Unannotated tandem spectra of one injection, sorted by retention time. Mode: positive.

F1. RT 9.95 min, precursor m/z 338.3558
strong (>30%): 57.071 69.071 71.087 81.072 83.087 97.102 111.119 135.121
medium (5-30%): 55.057 109.103

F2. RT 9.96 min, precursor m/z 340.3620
strong (>30%): 44.051 58.072 69.070 70.072 78.104 81.074 83.088 90.057 97.104 223.987

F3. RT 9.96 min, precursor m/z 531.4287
strong (>30%): 71.087 105.003
medium (5-30%): 57.069 73.032 85.101 99.119 111.118 123.020 194.935 345.216

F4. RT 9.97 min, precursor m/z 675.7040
strong (>30%): 338.357
medium (5-30%): 101.896 142.101 158.970 167.972 168.798 217.892 321.324 568.832 595.877

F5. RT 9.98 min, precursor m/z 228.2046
strong (>30%): 55.055 67.055 81.072 95.088 109.101
medium (5-30%): 60.047 69.071 79.060 83.088 107.089

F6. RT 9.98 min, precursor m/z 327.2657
strong (>30%): 98.986
weak (<5%): 80.977 153.079

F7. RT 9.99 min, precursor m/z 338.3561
strong (>30%): 55.054 57.071 69.070 71.088 81.072 83.088 95.089 97.104 114.096 121.104

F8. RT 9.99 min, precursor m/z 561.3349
strong (>30%): 489.293 517.291 534.328
medium (5-30%): 71.085 83.087 97.104 118.910 231.046 314.226 347.219

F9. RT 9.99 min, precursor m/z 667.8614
strong (>30%): 43.048 85.085 89.059 97.937 102.116 154.006 202.855 206.080 269.745 654.858

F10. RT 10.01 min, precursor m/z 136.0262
strong (>30%): 119.039 136.026
medium (5-30%): 65.040 67.030 77.041 82.041 91.056 92.026 94.042 109.012

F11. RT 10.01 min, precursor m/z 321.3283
strong (>30%): 55.054 95.088 112.123 119.044 124.089 136.067 136.896 149.031 201.028 210.963

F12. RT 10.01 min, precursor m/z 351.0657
strong (>30%): 101.077 165.088 322.206 333.175
medium (5-30%): 58.905 65.055 95.052 100.082 103.009 107.961

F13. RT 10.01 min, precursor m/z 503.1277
strong (>30%): 53.063 140.020 147.069 178.954 180.189 206.084 215.150 229.958 364.876 448.824

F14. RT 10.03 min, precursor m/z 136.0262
strong (>30%): 109.012 119.038 136.024
medium (5-30%): 65.039 67.030 77.040 91.056 92.028 94.041
weak (<5%): 106.066

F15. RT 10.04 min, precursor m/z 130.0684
strong (>30%): 84.047 103.057 130.069
medium (5-30%): 41.041 43.017 56.051 70.065 77.040 128.051
weak (<5%): 57.072

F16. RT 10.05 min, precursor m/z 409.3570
strong (>30%): 46.066 57.072 71.089 95.089 97.100 114.071 116.053 137.136 163.081 181.092

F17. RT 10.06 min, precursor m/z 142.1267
strong (>30%): 44.050
medium (5-30%): 42.033 43.018 53.042 69.046 70.067 72.080 77.042 79.057 96.058

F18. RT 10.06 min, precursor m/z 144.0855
strong (>30%): 144.087
medium (5-30%): 43.020 44.051 55.056 56.051 57.038 70.068 77.040 103.057 115.057

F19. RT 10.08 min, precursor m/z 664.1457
strong (>30%): 136.064 428.054 524.087 542.085 552.352 608.420
medium (5-30%): 232.092 496.291 551.358 607.422

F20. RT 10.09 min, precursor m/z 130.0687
strong (>30%): 103.058 130.069
medium (5-30%): 41.040 43.018 56.050 70.065 77.038 84.046
weak (<5%): 42.036 44.050

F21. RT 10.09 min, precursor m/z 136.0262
strong (>30%): 109.014 119.038 136.024
medium (5-30%): 65.039 67.029 77.040 91.056 92.027 93.059 94.041

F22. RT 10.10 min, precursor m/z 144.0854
strong (>30%): 144.083
medium (5-30%): 42.034 43.019 56.049 70.065 77.038 84.049 103.058 115.059 142.069

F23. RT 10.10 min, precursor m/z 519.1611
strong (>30%): 281.066 422.934 500.907
medium (5-30%): 70.940 118.983 147.069 159.071 300.940 381.312 482.901

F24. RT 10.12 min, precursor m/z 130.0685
strong (>30%): 103.057 130.069
medium (5-30%): 41.039 56.050 57.071 70.067 77.040 84.046 128.051
weak (<5%): 42.033

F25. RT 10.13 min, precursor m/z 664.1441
strong (>30%): 136.065 428.045 524.070 542.101 552.358 608.423
medium (5-30%): 232.094 495.284 551.338 607.418

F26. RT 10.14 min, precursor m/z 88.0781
strong (>30%): 43.018
medium (5-30%): 42.034 44.050 46.067 56.051 58.032 60.049
weak (<5%): 41.040 70.068 88.078

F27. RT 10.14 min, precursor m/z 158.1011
strong (>30%): 41.041 46.030 57.071 130.071 158.098
medium (5-30%): 42.035 99.057 102.094 113.066 143.081

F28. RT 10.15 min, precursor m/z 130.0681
strong (>30%): 103.058 130.071
medium (5-30%): 41.039 44.051 56.049 70.067 77.040 84.043
weak (<5%): 42.034 128.056

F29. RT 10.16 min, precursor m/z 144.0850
strong (>30%): 144.083
medium (5-30%): 43.018 56.050 57.033 70.068 77.041 81.071 103.055 115.057 128.054

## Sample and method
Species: Homo sapiens
Acquired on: ABI Sciex 6600 TripleTOF
Preparation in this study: Cells extracted with acetonitrile:methanol:water 2:2:1 with labeled internal standards, homogenized, sonicated, dried, reconstituted in 50% acetonitrile; HILIC (BEH Amide) UPLC with TripleTOF 6600 IDA, positive mode.
This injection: material: breast cancer cells; strain: MCF-7; genotype: wild type; chromatography: Reversed phase; ACQUITY UPLC BEH Amide (100 x 2.1mm,1.7um)
Data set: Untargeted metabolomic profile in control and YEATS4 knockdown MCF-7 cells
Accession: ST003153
